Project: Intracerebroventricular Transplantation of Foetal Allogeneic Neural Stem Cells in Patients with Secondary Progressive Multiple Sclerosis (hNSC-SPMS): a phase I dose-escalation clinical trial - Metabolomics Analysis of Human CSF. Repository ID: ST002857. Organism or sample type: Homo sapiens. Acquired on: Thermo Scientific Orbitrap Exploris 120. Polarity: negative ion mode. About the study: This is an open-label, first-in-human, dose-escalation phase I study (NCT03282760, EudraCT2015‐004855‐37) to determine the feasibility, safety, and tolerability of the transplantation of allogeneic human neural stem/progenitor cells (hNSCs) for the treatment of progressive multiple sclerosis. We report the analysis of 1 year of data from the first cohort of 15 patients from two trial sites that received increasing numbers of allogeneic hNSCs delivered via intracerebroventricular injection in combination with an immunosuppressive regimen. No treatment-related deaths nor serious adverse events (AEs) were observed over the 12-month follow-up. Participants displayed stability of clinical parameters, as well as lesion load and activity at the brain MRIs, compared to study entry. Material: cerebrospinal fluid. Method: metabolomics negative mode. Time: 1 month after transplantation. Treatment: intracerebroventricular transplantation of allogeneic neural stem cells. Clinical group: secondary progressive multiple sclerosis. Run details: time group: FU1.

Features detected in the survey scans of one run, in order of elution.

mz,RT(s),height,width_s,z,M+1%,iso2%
117.0193,226,2.9e5,2,-,-,-
425.1853,226,2.7e5,5,-,-,-
129.0557,226,2.6e5,5,-,-,-
926.5216,226,1.6e5,2,-,-,-
687.5783,226,1.6e5,2,-,-,-
376.2788,226,1.5e5,6,-,-,-
306.1965,226,1.4e5,2,-,-,-
179.0350,226,1.3e5,2,-,-,-
655.0683,226,1.2e5,2,-,-,-
516.3908,226,1.1e5,3,-,-,-
862.2399,226,1.1e5,1,-,-,-
163.0614,226,1.0e5,2,-,-,-
565.1090,226,9.3e4,1,-,-,-
241.0744,226,8.3e4,2,-,-,-
371.1203,226,6.8e4,2,-,-,-
305.1974,226,1.5e6,3,1,13,-
830.5919,226,1.4e6,2,1,48,20
804.5770,226,1.1e6,2,1,48,15
792.5318,226,7.2e5,2,1,43,28
792.5760,226,6.7e5,2,1,45,-
854.5917,226,6.0e5,2,1,51,15
669.1749,226,4.5e5,2,1,51,26
828.5761,226,4.4e5,3,1,59,-
750.5441,226,3.5e5,2,1,44,-
820.5643,226,2.8e5,2,1,55,-
778.5585,226,2.7e5,2,-,-,-
75.0088,226,2.2e5,4,-,-,-
281.2486,226,2.2e5,12,-,-,-
869.6754,226,1.8e5,2,-,-,-
404.3097,226,1.8e5,3,-,-,-
847.2234,226,1.6e5,2,1,81,-
744.5550,226,1.6e5,2,-,-,-
742.5386,226,1.6e5,2,1,70,-
617.4820,226,1.5e5,3,-,-,-
179.0561,226,1.4e5,5,-,-,-
519.1036,226,1.4e5,2,-,-,-
894.6223,226,1.4e5,1,-,-,-
121.0295,226,1.4e5,5,-,-,-
535.1352,226,1.3e5,4,-,-,-
898.5788,226,1.2e5,3,-,-,-
173.0456,226,1.1e5,1,-,-,-
547.4225,226,1.1e5,2,-,-,-
452.2783,226,1.0e5,2,-,-,-
465.3078,226,9.8e4,1,-,-,-
90.0278,226,9.4e4,4,-,-,-
790.1456,226,8.9e4,2,-,-,-
631.2472,226,8.0e4,1,-,-,-
843.6600,226,7.9e4,3,-,-,-
857.6756,226,7.8e4,2,-,-,-
700.5290,226,7.7e4,2,-,-,-
744.1948,226,6.5e4,3,-,-,-
868.6074,226,1.2e6,2,1,60,22
842.5916,226,1.1e6,2,1,54,-
445.0847,226,8.1e5,5,1,30,21
593.1225,226,8.0e5,6,1,55,26
161.0455,226,4.8e5,4,-,-,-
135.8948,226,2.8e5,2,-,-,-
449.2945,226,2.8e5,2,-,-,-
617.2312,226,2.7e5,2,1,36,-
799.5610,226,2.4e5,3,1,45,-
253.2173,226,2.3e5,16,-,-,-
683.1726,226,2.0e5,5,-,-,-
147.9465,226,1.8e5,8,-,-,-
371.0659,226,1.7e5,4,-,-,-
819.5511,226,1.1e5,1,-,-,-
789.1447,226,9.9e4,2,-,-,-
790.5604,226,9.4e4,2,-,-,-
269.2486,226,8.3e4,2,-,-,-
815.6283,226,8.0e4,2,-,-,-
185.0820,226,7.5e4,4,-,-,-
521.1373,226,1.3e6,11,1,35,22
351.2028,226,1.2e6,4,1,13,8
655.1591,226,8.5e5,3,1,53,33
173.0819,226,2.1e5,3,-,-,-
221.8005,226,1.2e5,2,-,-,-
884.5633,226,1.0e5,3,1,66,-
715.1264,226,8.5e4,2,-,-,-
223.7983,227,1.2e5,2,-,-,-
403.2702,227,7.2e4,5,-,-,-
187.0976,227,2.2e5,3,-,-,-
277.0514,227,1.1e5,4,-,-,-
653.1437,227,9.6e4,4,1,63,-
217.0031,227,4.8e5,1,-,-,-
234.9758,227,4.8e5,2,-,-,-
187.0099,227,2.9e5,1,-,-,-
202.9874,227,1.3e5,1,-,-,-
157.0119,227,7.1e4,1,-,-,-
419.3196,227,6.7e4,2,-,-,-
201.0255,228,1.0e6,1,1,14,14
65.0145,228,5.8e5,10,-,-,-
100.9336,228,3.0e5,3,-,-,-
156.9909,228,3.0e5,2,-,-,-
145.0506,228,2.8e5,4,-,-,-
235.9737,228,2.4e5,1,-,-,-
236.9713,228,1.8e5,2,-,-,-
144.9235,228,1.4e5,2,-,-,-
143.0714,228,1.1e5,6,-,-,-
142.9752,228,9.2e4,2,-,-,-
171.1027,228,3.8e5,3,-,-,-
149.0608,228,2.6e5,2,-,-,-
157.0871,228,2.1e5,8,-,-,-
195.9058,228,1.5e5,1,-,-,-
223.0823,228,9.3e4,20,-,-,-
279.2329,228,6.9e4,14,-,-,-
242.1761,228,1.6e5,1,-,-,-
185.1183,228,1.6e5,2,-,-,-
297.2436,228,1.0e5,8,-,-,-
187.1340,228,7.3e4,2,-,-,-
118.9242,228,7.2e5,1,-,-,-
122.9695,228,4.6e5,1,-,-,-
103.0037,228,4.3e5,2,-,-,-
201.8928,228,2.9e5,1,-,-,-
176.9492,228,2.2e5,2,-,-,-
602.3465,228,1.9e5,1,-,-,-
578.3465,228,1.7e5,1,-,-,-
418.8099,228,1.6e5,1,-,-,-
213.1496,228,1.5e5,1,-,-,-
280.8658,228,1.5e5,1,-,-,-
122.0724,228,1.4e5,3,-,-,-
588.3310,228,1.0e5,1,-,-,-
119.9243,228,9.1e4,1,-,-,-
320.8805,228,9.1e4,1,-,-,-
199.1340,228,8.9e4,2,-,-,-
318.8847,228,7.0e4,2,-,-,-
228.1255,228,6.8e4,3,-,-,-
100.9676,228,6.6e4,1,-,-,-
96.9601,229,1.3e6,2,-,-,-
98.9720,229,9.1e5,2,-,-,-
278.8702,229,5.3e5,2,-,-,-
180.9405,229,2.1e5,2,-,-,-
96.9763,229,2.0e5,2,-,-,-
161.9136,229,1.6e5,2,-,-,-
416.8143,229,1.4e5,1,-,-,-
311.1688,229,1.4e5,2,-,-,-
156.9973,229,1.3e5,2,-,-,-
279.8701,229,1.1e5,2,-,-,-
158.9931,229,1.1e5,2,-,-,-
196.8854,229,1.0e5,2,-,-,-
436.8205,229,9.0e4,1,-,-,-
552.3308,229,8.8e4,1,-,-,-
240.9082,229,8.5e4,2,-,-,-
292.8994,229,8.1e4,2,-,-,-
258.9179,229,7.4e4,2,-,-,-
854.5224,229,7.3e4,2,-,-,-
277.8744,229,4.2e5,2,-,-,-
178.9449,229,3.1e5,2,-,-,-
356.8475,229,2.2e5,2,1,35,67
236.9160,229,1.9e5,2,-,-,-
354.8518,229,1.9e5,2,1,36,-
274.8794,229,1.3e5,5,-,-,-
290.9033,229,1.0e5,2,-,-,-
133.0143,229,9.2e4,5,-,-,-
325.1845,229,9.1e4,2,-,-,-
173.0091,229,9.1e4,2,-,-,-
143.1078,229,9.0e4,4,-,-,-
257.1758,229,4.9e5,1,1,15,-
157.1234,229,4.1e5,2,1,8,-
88.9881,229,2.3e5,3,-,-,-
238.9120,229,2.2e5,2,-,-,-
199.8972,229,2.1e5,2,-,-,-
575.1035,229,1.1e5,2,-,-,-
202.9033,229,7.8e4,2,-,-,-
155.0018,229,6.1e5,15,-,-,-
135.8948,229,5.7e5,9,1,6,35
162.8935,229,4.8e5,3,-,-,-
240.8707,229,3.7e5,5,-,-,-
340.7960,229,3.3e5,13,1,18,35
159.8939,229,3.1e5,4,-,-,-
132.9002,229,2.7e5,8,-,-,-
237.8712,229,2.5e5,4,-,-,-
156.8949,229,2.5e5,5,-,-,-
337.7965,229,2.2e5,14,-,-,-
164.8955,229,2.0e5,5,-,-,-
161.8941,229,1.8e5,4,-,-,-
334.7975,229,1.7e5,14,-,-,-
429.2134,229,1.7e5,1,-,-,-
236.8705,229,1.7e5,6,-,-,-
346.0558,229,1.0e5,4,-,-,-
204.9040,229,9.4e4,3,-,-,-
255.1966,229,7.4e4,2,-,-,-
574.1043,229,7.1e4,2,-,-,-
171.1391,230,4.0e5,2,-,-,-
160.8927,230,2.9e5,4,-,-,-
238.8701,230,2.6e5,5,-,-,-
338.7953,230,2.3e5,13,-,-,-
158.8931,230,2.1e5,4,-,-,-
239.8714,230,1.5e5,4,-,-,-
242.8727,230,1.4e5,4,-,-,-
339.7963,230,1.3e5,15,-,-,-
336.7958,230,1.3e5,5,-,-,-
143.9156,230,8.7e4,3,-,-,-
573.1031,230,7.1e4,2,-,-,-
234.8722,230,2.1e5,5,-,-,-
271.2279,230,1.2e5,3,-,-,-
818.5550,230,2.1e5,4,1,46,-
172.9579,230,1.9e5,11,-,-,-
352.8562,230,8.5e4,6,-,-,-
846.5860,230,8.1e4,4,1,57,-
426.0221,230,6.9e4,20,-,-,-
130.9312,231,3.2e5,6,-,-,-
